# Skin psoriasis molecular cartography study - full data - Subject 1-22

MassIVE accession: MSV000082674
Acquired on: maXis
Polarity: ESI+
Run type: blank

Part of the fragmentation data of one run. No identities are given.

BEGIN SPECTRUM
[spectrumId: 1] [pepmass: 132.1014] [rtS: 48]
         M/Z        Abund
-------------------------
    132.0993          999
    113.9650          204
END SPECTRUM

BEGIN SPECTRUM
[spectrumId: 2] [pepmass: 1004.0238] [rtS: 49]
         M/Z        Abund
-------------------------
    945.9764           55
    944.9927           45
    943.9920          999
    789.9828          173
    768.5708           87
    701.9835          108
    683.6492          118
    511.8107          135
    438.7205          173
END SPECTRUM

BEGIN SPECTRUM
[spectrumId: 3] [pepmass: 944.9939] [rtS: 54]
         M/Z        Abund
-------------------------
    944.9955          999
    907.6684          248
    893.5008          170
    864.6979          490
    753.6949          294
    719.7036          157
    695.9531          222
    644.0208          255
    622.6436          281
    551.0919          261
    112.0344          451
END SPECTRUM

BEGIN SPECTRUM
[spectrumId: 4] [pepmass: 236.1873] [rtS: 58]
         M/Z        Abund
-------------------------
    236.1871          999
    219.1148          122
    218.1107          106
    217.9532          231
    212.9682           38
    199.0495          141
    143.1129          177
    125.0352          101
     86.0952          473
END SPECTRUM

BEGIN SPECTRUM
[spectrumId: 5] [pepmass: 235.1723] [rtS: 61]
         M/Z        Abund
-------------------------
    218.1067          208
    217.1536           99
    210.9603          123
    210.8545           59
    197.9774          165
    188.0040           85
    124.0376           94
     87.1052          161
     86.0960          999
END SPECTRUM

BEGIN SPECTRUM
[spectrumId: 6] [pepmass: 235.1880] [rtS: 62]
         M/Z        Abund
-------------------------
    217.0963           80
    136.0056          271
     86.0971          999
END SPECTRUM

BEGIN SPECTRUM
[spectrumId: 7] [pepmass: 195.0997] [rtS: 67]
         M/Z        Abund
-------------------------
    170.9561          999
    108.9602          500
END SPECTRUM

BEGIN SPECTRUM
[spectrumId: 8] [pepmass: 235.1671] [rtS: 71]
         M/Z        Abund
-------------------------
    217.1042          176
    205.0036          124
    125.0275          108
     86.0957          999
     82.9452          143
END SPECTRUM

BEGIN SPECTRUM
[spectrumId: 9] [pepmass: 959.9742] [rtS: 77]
         M/Z        Abund
-------------------------
    959.9724          999
    957.9963          161
    846.6183          175
    784.6021          150
    776.6010          183
    757.7938           79
    756.6721           47
    632.8531          107
    520.7645          165
    439.8654          143
    427.9212          208
    333.2995           57
END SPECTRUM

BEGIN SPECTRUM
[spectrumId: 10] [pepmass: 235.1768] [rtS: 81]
         M/Z        Abund
-------------------------
    235.1783          999
    173.0762           21
    125.0298           17
     86.0971          109
END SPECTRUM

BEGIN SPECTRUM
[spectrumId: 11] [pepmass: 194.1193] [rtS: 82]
         M/Z        Abund
-------------------------
    194.1193          999
    175.8146          105
    167.1393          149
    165.0361          220
    154.0851          171
    151.0976          149
    107.0485           34
END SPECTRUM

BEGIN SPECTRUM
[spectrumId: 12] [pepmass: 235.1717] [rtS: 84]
         M/Z        Abund
-------------------------
    230.9980          221
    230.9743          136
    217.1018          485
    167.9687          302
     86.0965          999
END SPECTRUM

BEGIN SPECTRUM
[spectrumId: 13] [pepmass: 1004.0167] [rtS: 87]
         M/Z        Abund
-------------------------
    945.9901           51
    944.9887          219
    944.0001          999
    840.2088           34
    836.6671           97
    831.4948           66
    718.5393           82
    545.0128           69
    399.7534           86
    385.2196           97
    381.2946          144
    364.8772           92
    354.8842           90
    232.9174           66
    125.0300           79
     84.0785           94
END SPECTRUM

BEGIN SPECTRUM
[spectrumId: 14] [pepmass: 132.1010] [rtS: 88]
         M/Z        Abund
-------------------------
    132.1021          999
     86.0957          276
END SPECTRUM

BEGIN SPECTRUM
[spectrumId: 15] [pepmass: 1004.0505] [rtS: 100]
         M/Z        Abund
-------------------------
    948.1154           38
    945.9731           38
    944.9887          143
    943.9880          999
    916.7889           36
    873.0692           83
    761.0152           44
    709.1124           65
    646.8228          164
    574.6950           38
    490.1625           61
    417.9932           67
    379.9023           69
     86.0923          121
     84.0789           79
END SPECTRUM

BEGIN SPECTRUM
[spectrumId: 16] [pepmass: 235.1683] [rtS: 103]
         M/Z        Abund
-------------------------
    229.9934          211
    217.1004          347
    210.9545          158
    206.9893          158
    204.0050          166
    193.0153          241
    177.9803          121
    173.1247          260
     87.0935          211
     86.0952          999
END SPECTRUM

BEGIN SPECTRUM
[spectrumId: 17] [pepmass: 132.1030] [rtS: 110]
         M/Z        Abund
-------------------------
    132.1025          999
    122.0258          121
    113.9612          114
     86.9614           59
     86.0954          560
END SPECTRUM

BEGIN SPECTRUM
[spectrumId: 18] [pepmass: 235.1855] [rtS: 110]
         M/Z        Abund
-------------------------
    235.1834          999
    215.2140           16
    211.8014           19
    206.0228           33
    199.0932           47
     86.0947          175
END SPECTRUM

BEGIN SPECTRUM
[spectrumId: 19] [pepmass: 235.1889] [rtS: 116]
         M/Z        Abund
-------------------------
    218.0117          121
    212.9476          117
    206.0144          176
    159.9618          159
    125.0264          162
     86.0957          999
END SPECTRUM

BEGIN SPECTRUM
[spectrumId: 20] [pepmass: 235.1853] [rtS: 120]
         M/Z        Abund
-------------------------
    194.9822          113
    181.1588          209
    174.0735           96
    172.0978          183
    100.9907          358
     87.1054          406
     86.0962          999
END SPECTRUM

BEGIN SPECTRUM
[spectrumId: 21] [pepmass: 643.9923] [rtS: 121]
         M/Z        Abund
-------------------------
    641.6199          224
    618.8928          571
    524.1245          693
    503.2378          673
    497.2304          938
    461.0157          734
    456.9961          591
    448.9691          387
    439.8936          571
    429.8667          979
    420.8306          999
    370.1360          836
    357.8744          734
    330.9343          550
END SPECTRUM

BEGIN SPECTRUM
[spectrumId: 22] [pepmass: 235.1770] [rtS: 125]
         M/Z        Abund
-------------------------
    235.1798          999
    229.9914           28
    217.1037           19
    211.9435           16
    211.0205           26
    193.1222           15
    177.0481           16
    101.1195           24
     91.9707           17
     86.0964          145
END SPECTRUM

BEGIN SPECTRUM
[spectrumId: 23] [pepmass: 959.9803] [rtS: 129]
         M/Z        Abund
-------------------------
    959.9761          999
    904.0016          137
    878.1024          149
    840.9904           92
    780.9313           42
    779.7724          210
    713.9415          179
    705.1649          122
    603.0250          103
    480.4835          217
    386.9519          195
    338.2201          183
    277.0847          141
    251.1657          126
END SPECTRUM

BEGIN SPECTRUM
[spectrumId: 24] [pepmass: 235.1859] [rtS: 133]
         M/Z        Abund
-------------------------
    226.9656          132
    168.9824          158
    125.0268          141
    118.9986          132
     97.9904          130
     86.0947          999
END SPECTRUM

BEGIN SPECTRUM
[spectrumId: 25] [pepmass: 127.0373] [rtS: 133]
         M/Z        Abund
-------------------------
     84.9605          999
END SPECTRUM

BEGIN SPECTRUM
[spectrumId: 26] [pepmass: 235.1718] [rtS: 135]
         M/Z        Abund
-------------------------
    217.0993          127
    190.1364           57
    155.0692          125
    125.0326          206
     87.0992          182
     86.0972          999
END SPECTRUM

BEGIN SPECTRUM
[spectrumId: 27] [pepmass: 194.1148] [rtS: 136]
         M/Z        Abund
-------------------------
    194.1169          999
    167.9779          101
    164.9485          133
    151.0929           81
    135.0408           71
END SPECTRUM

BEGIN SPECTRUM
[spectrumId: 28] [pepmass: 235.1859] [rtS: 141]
         M/Z        Abund
-------------------------
    230.9782          362
    217.1130          601
    125.0288          304
     86.0959          999
END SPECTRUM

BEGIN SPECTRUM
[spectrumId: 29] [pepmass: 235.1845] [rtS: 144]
         M/Z        Abund
-------------------------
    217.1035          160
    216.9679          175
     86.0972          999
END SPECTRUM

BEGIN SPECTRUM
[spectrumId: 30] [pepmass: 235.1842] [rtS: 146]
         M/Z        Abund
-------------------------
    233.0770          133
    217.1107          140
    207.0493          164
    206.9814          174
    198.9897           85
    190.1414          293
    184.9711          198
     86.0966          999
END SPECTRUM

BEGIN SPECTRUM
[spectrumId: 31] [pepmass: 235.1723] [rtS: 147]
         M/Z        Abund
-------------------------
    229.9978          413
    228.9883          365
    228.9578          241
    210.9541          496
    192.9480          158
    130.1446          124
    125.0352          544
     86.0957          999
END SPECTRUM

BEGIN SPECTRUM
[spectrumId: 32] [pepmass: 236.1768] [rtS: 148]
         M/Z        Abund
-------------------------
    231.9385          165
    214.0727           47
    213.9199          237
    207.0511          119
    195.0687           75
    137.9658          194
    131.9738          178
     87.1017          165
     86.0972          999
END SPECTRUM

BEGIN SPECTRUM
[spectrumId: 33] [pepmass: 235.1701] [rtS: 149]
         M/Z        Abund
-------------------------
    218.0854          413
    210.9640          235
     99.9827          229
     86.0953          999
END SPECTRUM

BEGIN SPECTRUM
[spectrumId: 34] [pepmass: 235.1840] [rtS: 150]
         M/Z        Abund
-------------------------
    217.1037          244
    213.0095          374
    184.9748          381
     86.0963          999
END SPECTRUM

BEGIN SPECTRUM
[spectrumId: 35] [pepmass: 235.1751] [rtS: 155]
         M/Z        Abund
-------------------------
    217.1057          128
    213.9119           91
    192.9506          202
    191.9747          146
    125.0321          190
     86.0963          999
END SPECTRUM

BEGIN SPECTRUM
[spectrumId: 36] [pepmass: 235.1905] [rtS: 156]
         M/Z        Abund
-------------------------
    219.1524          135
    210.9642          163
    195.9792          221
    149.1316          128
     86.0962          999
END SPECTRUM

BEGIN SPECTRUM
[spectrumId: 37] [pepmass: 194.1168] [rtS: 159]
         M/Z        Abund
-------------------------
    194.1130          999
    155.0396          102
    151.9361           88
    136.9002           37
    135.0457           94
    134.1002          155
END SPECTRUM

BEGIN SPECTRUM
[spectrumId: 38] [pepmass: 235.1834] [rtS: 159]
         M/Z        Abund
-------------------------
    235.1816          999
    206.0727           29
    194.9440           39
    155.0655           49
     99.9846           29
     87.1021           23
     86.0966          110
END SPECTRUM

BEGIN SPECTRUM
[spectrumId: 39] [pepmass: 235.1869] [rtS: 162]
         M/Z        Abund
-------------------------
    189.8998          299
     86.0967          999
END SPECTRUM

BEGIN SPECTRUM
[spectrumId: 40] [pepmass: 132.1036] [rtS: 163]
         M/Z        Abund
-------------------------
    132.1000          999
    109.5269          134
     86.0973          179
END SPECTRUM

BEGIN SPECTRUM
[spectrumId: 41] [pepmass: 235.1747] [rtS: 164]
         M/Z        Abund
-------------------------
    217.1079           94
    212.9628          149
    206.1263          193
     86.0966          999
END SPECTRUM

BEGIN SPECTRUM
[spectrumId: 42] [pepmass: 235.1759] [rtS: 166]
         M/Z        Abund
-------------------------
    212.9795          115
    206.0136          112
    188.0873          130
    177.0400          107
     86.0968          999
END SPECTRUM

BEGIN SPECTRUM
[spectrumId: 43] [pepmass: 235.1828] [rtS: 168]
         M/Z        Abund
-------------------------
    235.1816          999
    227.1750           64
    217.1067           95
    212.9501           50
    207.0558           54
    177.0173           78
    169.9346           83
    145.1928           54
    125.0312           66
    116.0033           64
     86.0968          211
END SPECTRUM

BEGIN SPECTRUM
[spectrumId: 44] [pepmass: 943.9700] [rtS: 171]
         M/Z        Abund
-------------------------
    818.0442          568
    759.0298          932
    742.1283          999
    681.6800          704
    648.6970          613
    603.6919          591
    597.9618          591
    562.9271          932
    465.1875          477
    211.1311          454
    143.0517          818
END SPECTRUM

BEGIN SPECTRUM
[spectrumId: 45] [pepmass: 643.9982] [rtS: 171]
         M/Z        Abund
-------------------------
    637.2305          376
    517.9937          463
    399.2480          319
    362.0150          637
    357.1647          724
    342.7570          999
    322.9393          738
    317.0490          463
    280.9430          912
    280.8613          550
    271.9784          449
    177.9791          767
END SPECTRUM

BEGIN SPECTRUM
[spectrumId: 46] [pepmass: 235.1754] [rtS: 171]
         M/Z        Abund
-------------------------
    212.9492          320
    189.0435          375
    173.0842          453
    164.9860          390
    159.0131          250
    105.0687          383
     87.0958          375
     86.0950          999
END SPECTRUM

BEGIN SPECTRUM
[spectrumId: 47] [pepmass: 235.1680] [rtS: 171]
         M/Z        Abund
-------------------------
    233.0600          233
    219.0914          155
    217.1077          267
     87.0974          233
     86.0964          999
END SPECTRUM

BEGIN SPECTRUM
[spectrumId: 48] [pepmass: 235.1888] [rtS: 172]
         M/Z        Abund
-------------------------
    230.9620          115
    224.0833          174
    216.1132          217
    187.1004           85
    181.0353          161
    125.0321          263
    101.0539           95
    100.1155          250
     86.0942          999
END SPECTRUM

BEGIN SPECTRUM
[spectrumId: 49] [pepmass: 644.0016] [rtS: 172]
         M/Z        Abund
-------------------------
    644.0087          999
    616.8779           18
    606.8115           34
    605.3588          100
    605.0003           55
    596.9008           40
    581.0437           54
    560.1584           49
    558.0328          112
    522.1979           38
    517.8116           31
    509.7731           59
    489.1620           66
    476.2980           45
    447.0991           42
    399.4501           52
    367.1638           66
    317.1208           49
    224.0410           68
    221.0123           73
END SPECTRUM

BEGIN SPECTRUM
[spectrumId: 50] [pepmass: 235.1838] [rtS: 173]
         M/Z        Abund
-------------------------
    217.0963          309
    212.9610          318
    207.0504          148
    202.0539          237
    199.1054          237
    193.0850          212
    177.1320          224
    149.0471          411
     86.0953          999
END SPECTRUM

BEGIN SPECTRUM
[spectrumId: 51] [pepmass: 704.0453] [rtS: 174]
         M/Z        Abund
-------------------------
    650.9066           40
    646.0165           92
    645.0168          270
    644.0106          999
    632.7719           45
    622.0244           75
    602.8523          193
    579.9728           85
    563.1216           52
    529.7775           49
    488.2740           52
    470.6990          101
    352.9924           56
    337.9654           87
    278.8529           87
    254.9364          120
END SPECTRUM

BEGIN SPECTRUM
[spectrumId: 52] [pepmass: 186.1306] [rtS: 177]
         M/Z        Abund
-------------------------
    186.1286          220
    181.9446          298
    181.1268          184
    164.1140          196
    163.1138          999
    159.0117          339
    125.0415          265
    125.0326          236
     97.9951          314
END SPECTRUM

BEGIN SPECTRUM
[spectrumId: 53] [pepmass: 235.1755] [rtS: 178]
         M/Z        Abund
-------------------------
    125.0327          122
     86.0951          999
END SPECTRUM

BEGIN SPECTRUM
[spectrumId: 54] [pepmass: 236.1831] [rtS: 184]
         M/Z        Abund
-------------------------
    236.1792          999
    229.9908          113
    212.9470          148
    201.0327          118
    199.9272           55
    177.0150          163
    159.0647           63
    125.0281          120
     86.0951          818
END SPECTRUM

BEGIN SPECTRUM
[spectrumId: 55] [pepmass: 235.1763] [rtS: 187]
         M/Z        Abund
-------------------------
    235.1800          999
    221.0764           16
    217.1042           29
    212.9551           23
    185.9611           11
    159.0770           27
    139.1083           26
     86.0959          138
END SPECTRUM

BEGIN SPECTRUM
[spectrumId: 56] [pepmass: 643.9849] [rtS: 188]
         M/Z        Abund
-------------------------
    582.2653          811
    574.9159          660
    554.0162          792
    544.2231          792
    529.0536          942
    520.8760          811
    466.9925          264
    362.9300          886
    360.8024          754
    345.0039          999
    283.2727          339
    227.0388          980
    218.9664          339
END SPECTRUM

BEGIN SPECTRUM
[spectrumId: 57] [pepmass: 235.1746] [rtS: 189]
         M/Z        Abund
-------------------------
    212.9592          163
    201.9226          190
    169.0479          120
     86.0970          999
     86.0775          283
END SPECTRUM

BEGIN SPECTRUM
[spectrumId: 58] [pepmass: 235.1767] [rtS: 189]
         M/Z        Abund
-------------------------
    208.1207          398
    206.9809          222
    125.0344          731
     86.0983          999
END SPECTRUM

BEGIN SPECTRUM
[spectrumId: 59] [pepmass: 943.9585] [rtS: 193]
         M/Z        Abund
-------------------------
    860.6730          456
    857.1567          754
    856.6797          368
    771.6512          613
    757.9831          999
    742.8370          473
    733.7380          368
    682.7333          701
    650.2555          491
    632.1342          403
    581.8444          596
    556.8389          596
    550.8263          718
    476.0973          315
    454.9106          701
    434.6926          964
    379.9977          666
    368.7576          386
    288.2237          333
    231.0859          789
END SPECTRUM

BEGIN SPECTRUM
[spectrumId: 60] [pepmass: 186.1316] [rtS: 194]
         M/Z        Abund
-------------------------
    186.1314          392
    182.1212          130
    181.1246          360
    181.0135          113
    165.1144          103
    164.1183          163
    163.1133          999
    143.0686           46
    127.0917          149
END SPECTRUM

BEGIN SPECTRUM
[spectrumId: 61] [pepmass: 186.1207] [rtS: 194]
         M/Z        Abund
-------------------------
    181.9327          121
    181.1299          121
    180.0111          116
    164.1090          110
    163.1134          999
    146.1034          213
    145.1070          463
    139.9912          116
    135.0083          151
    133.9649          137
    127.1012          113
    125.0987          129
END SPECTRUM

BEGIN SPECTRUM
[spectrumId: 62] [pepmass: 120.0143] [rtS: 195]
         M/Z        Abund
-------------------------
    120.0984          277
    120.0796          333
    120.0441          202
    120.0105          999
    119.0875           45
END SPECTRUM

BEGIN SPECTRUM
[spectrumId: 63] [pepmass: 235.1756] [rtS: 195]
         M/Z        Abund
-------------------------
    235.1786          999
    231.0882           37
    218.1115           32
    217.0948           29
    211.9395           41
    151.0735           49
     86.0967          124
END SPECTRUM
